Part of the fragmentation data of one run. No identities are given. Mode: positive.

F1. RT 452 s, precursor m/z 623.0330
strong (>30%): 623.027 558.015 540.006 477.989
medium (5-30%): 541.013 539.926 478.981 475.991 457.986 455.981 415.974 413.973 395.966 393.970 351.956 331.950 329.959 291.935

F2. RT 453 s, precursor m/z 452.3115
strong (>30%): 452.310 188.069
medium (5-30%): 189.072 120.083
weak (<5%): 305.243 287.211 173.111 161.150 145.094 142.067 142.025 135.116 97.103

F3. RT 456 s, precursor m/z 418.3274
strong (>30%): 418.325
medium (5-30%): 166.092 154.084 120.083 98.989
weak (<5%): 109.094 109.067 108.071

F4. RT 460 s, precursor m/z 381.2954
strong (>30%): 381.291
medium (5-30%): 342.234 143.075
weak (<5%): 362.245 282.054 130.050

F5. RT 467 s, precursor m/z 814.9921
strong (>30%): 184.074
medium (5-30%): 366.142 274.090 264.270 204.087 186.080 185.077
weak (<5%): 631.614 630.625 630.562 612.591 215.035 205.083 167.034 166.051 144.076 138.057 126.061

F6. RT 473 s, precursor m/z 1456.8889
strong (>30%): 366.134 204.087
medium (5-30%): 1046.382 622.583 605.602 604.599 308.069 290.088 270.976 239.038 226.949 205.093 204.030 186.081 162.048 144.064 141.063 138.055

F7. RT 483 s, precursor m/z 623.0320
strong (>30%): 623.031 558.019 540.005 477.988
medium (5-30%): 559.017 541.004 475.993 455.987 415.975 413.982 393.966 352.944 351.957 333.948 331.958 329.953 289.948 269.941

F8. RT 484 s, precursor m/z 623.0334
strong (>30%): 623.030 558.015 540.004 477.988 393.970
medium (5-30%): 541.006 475.990 475.953 457.984 455.986 415.965 413.978 351.966 351.931 331.955 331.916 309.952 289.943

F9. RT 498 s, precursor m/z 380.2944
strong (>30%): 380.293
medium (5-30%): 352.297 196.073 184.889 184.076 183.080 176.067 176.027 130.064
weak (<5%): 378.273 227.178 182.078 129.050

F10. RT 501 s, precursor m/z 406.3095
strong (>30%): 406.307
medium (5-30%): 378.311 264.266 196.077 184.076 183.071 168.080 130.060
weak (<5%): 266.167 225.153 220.114 184.051 180.076

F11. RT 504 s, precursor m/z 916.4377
strong (>30%): 169.986
medium (5-30%): 916.444 771.454 770.443 769.458 769.410 572.860 446.909 420.922 404.912 378.919 370.786 336.927 226.949 216.927 200.953 162.051 158.963

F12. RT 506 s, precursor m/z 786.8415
strong (>30%): 184.074
medium (5-30%): 378.916 310.923 242.946 226.946 200.955 185.077 174.954
weak (<5%): 484.942 446.913 380.956 379.922 320.845 270.973 244.980 234.926 146.984

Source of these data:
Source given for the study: animalia
Acquired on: maXis
Preparation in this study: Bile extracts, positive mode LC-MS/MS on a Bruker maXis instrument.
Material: bile
Method: positive mode LC-MS/MS, maXis
Title: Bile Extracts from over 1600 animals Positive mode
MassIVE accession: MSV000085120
